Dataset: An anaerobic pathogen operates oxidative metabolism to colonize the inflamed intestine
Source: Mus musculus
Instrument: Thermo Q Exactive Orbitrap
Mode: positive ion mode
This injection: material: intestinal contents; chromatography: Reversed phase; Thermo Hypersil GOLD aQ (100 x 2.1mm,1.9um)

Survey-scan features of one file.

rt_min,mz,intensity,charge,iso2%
1.01,478.836,1.4e6,-,-
1.01,410.848,1.3e6,-,-
1.01,215.150,7.9e5,-,-
1.01,258.900,8.2e6,1,16
1.01,106.951,5.0e6,-,-
1.01,174.938,4.4e6,-,-
1.01,326.887,3.7e6,1,16
1.01,197.101,3.4e6,1,-
1.01,190.912,2.3e6,-,-
1.01,213.075,1.6e6,-,-
1.01,235.057,1.4e6,-,-
1.01,124.923,9.9e5,-,-
1.01,342.861,8.8e5,-,-
1.01,199.991,8.6e5,-,-
1.01,488.873,8.4e5,-,-
1.01,572.834,8.3e5,-,-
1.01,267.978,7.7e5,-,-
1.01,268.163,7.7e5,-,-
1.01,122.925,5.9e6,-,-
1.01,156.150,5.2e6,1,-
1.01,216.923,4.3e6,-,-
1.01,232.897,4.2e6,-,-
1.01,368.872,1.9e6,-,-
1.01,274.873,1.8e6,-,-
1.01,436.859,1.6e6,-,-
1.01,260.197,1.4e6,-,-
1.01,218.920,1.3e6,-,-
1.01,504.847,1.2e6,-,-
1.01,452.833,1.2e6,-,-
1.01,300.884,1.1e6,-,-
1.01,284.910,1.0e6,-,-
1.01,370.869,9.0e5,-,-
1.01,82.945,8.4e5,-,-
1.01,588.808,8.0e5,-,-
1.01,202.069,8.0e5,-,-
1.01,250.868,7.7e5,-,-
1.01,316.858,7.6e5,-,-
1.01,264.845,7.3e5,-,-
1.02,80.948,2.4e6,-,-
1.02,96.922,2.1e6,-,-
1.02,112.896,2.0e6,-,-
1.02,248.871,2.0e6,-,-
1.02,352.898,1.6e6,-,-
1.02,171.149,1.5e6,-,-
1.02,234.894,1.5e6,-,-
1.02,210.158,1.2e6,-,-
1.02,420.885,1.2e6,-,-
1.02,384.845,1.2e6,-,-
1.02,520.821,9.8e5,-,-
1.02,218.043,9.7e5,-,-
1.02,167.118,7.8e5,-,-
1.02,370.231,4.9e6,1,-
1.02,170.604,3.4e6,-,-
1.02,288.228,2.9e6,1,-
1.02,324.226,1.5e6,-,-
1.02,243.170,1.5e6,-,-
1.02,122.071,1.2e6,-,-
1.02,190.098,8.4e5,-,-
1.02,215.965,7.3e5,-,-
1.02,230.604,7.2e5,-,-
1.03,281.994,2.4e6,-,-
1.03,365.955,1.1e6,-,-
1.03,349.981,1.0e6,-,-
1.03,417.969,8.8e5,-,-
1.03,230.186,8.7e5,-,-
1.03,433.943,7.9e5,-,-
1.03,242.186,7.6e5,-,-
1.03,214.006,4.2e6,-,-
1.03,229.980,2.9e6,-,-
1.03,297.968,1.8e6,-,-
1.03,200.176,1.5e6,-,-
1.03,152.124,1.1e6,2,-
1.03,181.134,1.0e6,-,-
1.03,187.144,8.8e5,-,-
1.03,247.165,7.6e5,-,-
1.04,219.027,5.5e6,1,7
1.04,207.998,4.6e6,-,-
1.04,236.149,2.1e6,-,-
1.04,178.009,2.0e6,-,-
1.04,74.096,1.4e6,-,-
1.04,185.960,1.2e6,-,-
1.04,221.042,1.0e6,-,-
1.04,193.983,9.6e5,-,-
1.04,271.965,8.6e5,-,-
1.04,169.097,8.2e5,-,-
1.04,164.030,7.6e5,-,-
1.04,203.150,8.5e6,1,-
1.04,136.048,8.3e6,-,-
1.04,246.181,7.8e6,1,-
1.04,152.022,5.8e6,-,-
1.04,186.017,3.3e6,-,-
1.04,156.027,2.1e6,-,-
1.04,144.618,1.9e6,-,-
1.04,169.059,1.8e6,-,-
1.04,361.059,1.7e6,-,-
1.04,214.059,1.3e6,-,-
1.04,133.060,1.2e6,-,-
1.04,249.037,1.2e6,-,-
1.04,116.107,1.2e6,-,-
1.04,383.041,1.1e6,-,-
1.04,236.176,1.1e6,-,-
1.04,271.093,1.0e6,-,-
1.04,185.032,9.8e5,-,-
1.04,377.033,9.0e5,-,-
1.04,381.079,8.7e5,-,-
1.04,144.126,8.6e5,-,-
1.04,399.015,8.1e5,-,-
1.04,347.044,7.8e5,-,-
1.04,187.058,7.6e5,-,-
1.04,319.161,6.0e6,1,-
1.04,205.068,2.2e6,-,-
1.04,233.063,2.1e6,-,-
1.04,198.085,1.8e6,-,-
1.04,339.078,1.8e6,-,-
1.04,399.144,1.7e6,-,-
1.04,338.220,1.5e6,-,-
1.04,76.076,1.5e6,-,-
1.04,155.043,1.5e6,-,-
1.04,245.074,1.2e6,-,-
1.04,145.097,1.1e6,-,-
1.04,152.032,1.1e6,-,-
1.04,188.035,1.0e6,-,-
1.04,328.187,1.0e6,-,-
1.04,225.123,1.0e6,-,-
1.04,263.074,9.6e5,-,-
1.04,383.229,8.8e5,-,-
1.04,253.130,8.6e5,-,-
1.04,317.039,7.2e5,-,-
1.05,329.218,3.2e6,1,-
1.05,274.187,3.0e6,-,-
1.05,244.166,2.3e6,-,-
1.05,504.180,2.2e6,-,-
1.05,365.106,1.9e6,-,-
1.05,353.218,1.9e6,-,-
1.05,219.134,1.3e6,-,-
1.05,272.172,1.1e6,-,-
1.05,358.208,1.0e6,-,-
1.05,194.650,9.9e5,-,-
1.05,447.256,9.8e5,-,-
1.05,179.595,9.5e5,-,-
1.05,291.155,9.4e5,-,-
1.05,436.156,8.9e5,-,-
1.05,176.140,8.2e5,-,-
1.05,520.154,8.2e5,-,-
1.05,137.597,7.6e5,-,-
1.05,87.044,7.5e5,-,-
1.05,199.083,7.3e5,-,-
1.05,358.197,7.1e5,-,-
1.05,102.055,7.0e6,-,-
1.05,126.022,7.0e6,-,-
1.05,147.077,6.8e6,1,-
1.05,115.063,5.8e6,-,-
1.05,357.224,4.8e6,1,-
1.05,134.081,3.7e6,-,-
1.05,159.077,2.9e6,-,-
1.05,133.061,2.1e6,-,-
1.05,304.150,2.0e6,-,-
1.05,254.114,1.8e6,-,-
1.05,289.151,1.7e6,-,-
1.05,106.050,1.7e6,-,-
1.05,164.092,1.4e6,-,-
1.05,88.040,1.4e6,-,-
1.05,188.067,1.4e6,-,-
1.05,527.158,1.3e6,-,-
1.05,180.087,1.3e6,-,-
1.05,244.141,1.3e6,-,-
1.05,259.140,1.3e6,-,-
1.05,317.146,1.2e6,-,-
1.05,273.075,1.1e6,-,-
1.05,429.246,1.1e6,-,-
1.05,213.123,9.6e5,-,-
1.05,157.061,9.1e5,-,-
1.05,76.039,9.1e5,-,-
1.05,243.145,8.9e5,-,-
1.05,86.060,8.5e5,-,-
1.05,226.082,8.2e5,-,-
1.05,187.624,7.7e5,-,-
1.05,261.119,7.3e5,-,-
1.06,166.053,5.6e6,1,-
1.06,176.103,5.3e6,-,-
1.06,482.198,3.1e6,1,-
1.06,287.135,2.4e6,-,-
1.06,218.114,2.4e6,-,-
1.06,198.097,2.0e6,-,-
1.06,317.218,2.0e6,-,-
1.06,278.153,2.0e6,-,-
1.06,204.098,1.7e6,-,-
1.06,266.123,1.7e6,-,-
1.06,228.122,1.7e6,-,-
1.06,133.074,1.5e6,-,-
1.06,221.113,1.4e6,-,-
1.06,235.093,1.4e6,-,-
1.06,129.066,1.4e6,-,-
1.06,179.116,1.3e6,-,-
1.06,333.213,1.1e6,-,-
1.06,234.109,1.0e6,-,-
1.06,74.071,9.8e5,-,-
1.06,305.146,8.9e5,-,-
1.06,207.098,8.8e5,-,-
1.06,74.060,8.3e5,-,-
1.06,82.538,8.2e5,-,-
1.06,399.224,7.5e5,-,-
1.06,237.135,7.3e5,-,-
1.06,264.119,4.6e6,1,-
1.06,177.087,2.4e6,-,-
1.06,214.130,1.8e6,-,-
1.06,245.136,1.5e6,-,-
1.06,262.103,1.4e6,-,-
1.06,159.113,1.4e6,-,-
1.06,325.161,1.3e6,-,-
1.06,335.064,1.3e6,-,-
1.06,331.117,1.2e6,-,-
1.06,94.065,1.2e6,-,-
1.06,377.167,1.2e6,-,-
1.06,445.240,1.2e6,-,-
1.06,248.124,1.1e6,-,-
1.06,360.224,1.1e6,-,-
1.06,490.177,1.1e6,-,-
1.06,252.108,1.1e6,-,-
1.06,330.177,1.0e6,-,-
1.06,252.144,9.2e5,-,-
1.06,260.053,7.7e5,-,-
1.07,205.082,4.2e6,-,-
1.07,202.071,3.2e6,-,-
1.07,88.076,2.2e6,-,-
1.07,174.118,1.5e6,-,-
1.07,347.229,1.4e6,-,-
1.07,303.203,1.4e6,-,-
1.07,190.119,1.2e6,-,-
1.07,127.050,1.1e6,-,-
1.07,297.123,9.3e5,-,-
1.07,187.072,9.2e5,-,-
1.07,167.110,8.1e5,-,-
1.07,292.114,7.9e5,-,-
1.07,321.129,1.9e6,-,-
1.07,113.071,1.5e6,-,-
1.07,244.129,1.4e6,-,-
1.07,249.072,1.3e6,-,-
1.07,192.087,1.1e6,-,-
1.07,127.068,7.6e5,-,-
1.08,255.098,6.5e6,1,-
1.08,184.064,3.8e6,-,-
1.08,205.118,3.5e6,-,-
1.08,220.082,2.2e6,-,-
1.08,244.079,2.0e6,-,-
1.08,145.109,1.8e6,-,-
1.08,249.108,1.7e6,-,-
1.08,203.103,1.5e6,-,-
1.08,112.057,1.0e6,-,-
1.08,277.122,1.0e6,-,-
1.08,208.653,9.5e5,-,-
1.08,358.135,7.9e5,-,-
1.08,246.109,7.6e6,1,-
1.08,173.042,3.9e6,-,-
1.08,191.103,3.8e6,1,-
1.08,162.076,3.8e6,-,-
1.08,171.077,3.2e6,-,-
1.08,301.151,3.0e6,1,-
1.08,320.145,2.8e6,1,-
1.08,245.113,2.7e6,1,27
1.08,263.087,2.5e6,-,-
1.08,369.150,2.4e6,1,-
1.08,359.156,2.3e6,-,-
1.08,70.065,2.1e6,-,-
1.08,172.072,1.9e6,-,-
1.08,123.055,1.6e6,-,-
1.08,310.176,1.4e6,-,-
1.08,360.150,1.4e6,-,-
1.08,369.213,1.3e6,-,-
1.08,335.156,1.2e6,-,-
1.08,375.224,1.2e6,-,-
1.08,286.176,1.1e6,-,-
1.08,223.093,1.0e6,-,-
1.08,522.203,1.0e6,-,-
1.08,168.087,8.8e5,-,-
1.08,144.066,8.6e5,-,-
1.08,197.056,8.5e5,-,-
1.08,391.187,8.2e5,-,-
1.08,191.066,7.8e5,-,-
1.08,272.658,7.3e5,-,-
1.08,204.087,8.1e6,1,-
1.08,148.097,5.3e6,-,-
1.08,238.038,4.9e6,1,-
1.08,222.097,4.7e6,1,-
1.08,219.098,3.8e6,1,-
1.08,198.087,3.3e6,-,-
1.08,174.113,2.0e6,-,-
1.08,310.113,1.2e6,-,-
1.08,258.097,9.7e5,-,-
1.08,201.098,9.3e5,-,-
1.08,126.066,7.4e5,-,-
1.09,160.097,4.9e6,1,21
1.09,143.082,3.2e6,-,-
1.09,191.049,1.8e6,-,-
1.09,186.076,1.7e6,-,-
1.09,201.087,1.7e6,-,-
1.09,202.119,1.1e6,-,-
1.09,239.139,1.0e6,-,-
1.09,173.092,1.0e6,-,-
1.09,188.116,9.5e5,-,-
1.09,288.108,9.4e5,-,-
1.09,260.088,8.6e5,-,-
1.09,300.129,7.9e5,-,-
1.09,329.157,7.6e5,-,-
1.09,140.071,7.6e6,1,-
1.09,190.144,2.2e6,-,-
1.09,72.081,1.7e6,-,-
1.09,238.155,1.3e6,-,-
1.09,200.103,1.2e6,-,-
1.09,238.092,1.2e6,-,-
1.09,357.152,1.1e6,-,-
1.09,228.098,1.1e6,-,-
1.09,294.181,8.5e5,-,-
1.09,315.113,8.1e5,-,-
1.09,196.072,7.4e5,-,-
1.09,223.081,7.2e5,-,-
1.10,162.113,6.2e6,1,-
1.10,177.095,1.4e6,-,-
1.10,170.081,1.2e6,-,-
1.10,244.093,7.6e6,1,-
1.10,112.051,4.3e6,-,-
1.10,140.082,1.5e6,-,-
1.10,211.071,1.0e6,-,-
1.11,314.109,7.0e6,-,-
1.11,138.055,4.3e6,1,-
1.11,114.091,3.8e6,1,-
1.11,339.176,3.7e6,1,16
1.11,216.098,3.2e6,-,-
1.11,176.128,2.8e6,-,-
1.11,175.108,2.5e6,-,-
1.11,342.140,1.9e6,1,-
1.11,260.124,1.6e6,-,-
1.11,215.103,1.5e6,-,-
1.11,231.145,1.2e6,-,-
1.11,242.102,1.1e6,-,-
1.11,317.109,1.1e6,-,-
1.11,301.143,1.1e6,1,-
1.11,240.108,1.0e6,-,-
1.11,334.161,1.0e6,-,-
1.11,278.124,8.1e5,-,-
1.11,242.114,3.5e6,1,-
1.11,154.050,2.7e6,1,-
1.11,263.124,2.2e6,-,-
1.11,255.145,1.7e6,-,-
1.11,206.165,1.7e6,-,-
1.11,217.118,1.4e6,-,-
1.11,222.054,1.4e6,-,-
1.11,119.083,1.3e6,-,-
1.11,83.050,1.2e6,-,-
1.11,356.182,9.0e5,-,-
1.11,262.140,8.3e5,-,-
1.11,82.066,8.3e5,-,-
1.11,379.182,8.3e5,-,-
1.11,404.250,7.5e5,-,-
1.11,170.093,2.0e6,-,-
1.11,116.107,1.4e6,-,-
1.11,187.624,9.2e5,-,-
1.11,298.103,8.8e5,-,-
1.12,383.229,5.8e6,1,-
1.12,124.039,4.4e6,-,-
1.12,242.096,1.0e6,-,-
1.12,269.136,9.9e5,-,-
1.12,273.156,9.3e5,-,-
1.12,261.200,8.7e5,-,-
1.12,192.118,3.2e6,2,-
1.12,204.033,1.9e6,-,-
1.12,286.140,1.7e6,-,-
1.12,172.108,9.2e5,-,-
1.12,232.129,8.9e5,-,-
1.13,277.103,2.4e6,-,-
1.13,158.093,1.9e6,-,-
1.13,305.134,1.9e6,-,-
1.13,294.118,1.5e6,-,-
1.13,344.156,1.2e6,-,-
1.13,374.240,8.6e5,-,-
1.13,180.077,8.2e5,-,-
1.13,152.057,6.8e6,1,-
1.13,259.104,3.0e6,1,-
1.13,241.130,1.5e6,-,-
1.13,285.108,1.5e6,-,-
1.13,136.062,1.3e6,-,-
1.13,269.161,1.0e6,-,-
1.13,330.140,9.4e5,-,-
1.13,323.181,7.8e5,-,-
1.14,184.072,7.2e6,1,-
1.14,187.108,3.3e6,-,-
1.14,184.061,2.5e6,-,-
1.14,252.171,2.4e6,-,-
1.14,233.113,2.3e6,-,-
1.14,168.033,1.1e6,-,-
1.14,312.083,9.3e5,-,-
1.14,125.071,8.6e5,-,-
1.14,270.108,8.1e5,-,-
1.14,307.150,6.8e6,1,-
1.14,332.156,5.1e6,1,-
1.14,174.076,5.0e6,-,-
1.14,245.077,4.3e6,1,-
1.14,123.055,4.0e6,-,-
1.14,246.181,2.6e6,1,-
1.14,296.099,2.2e6,-,-
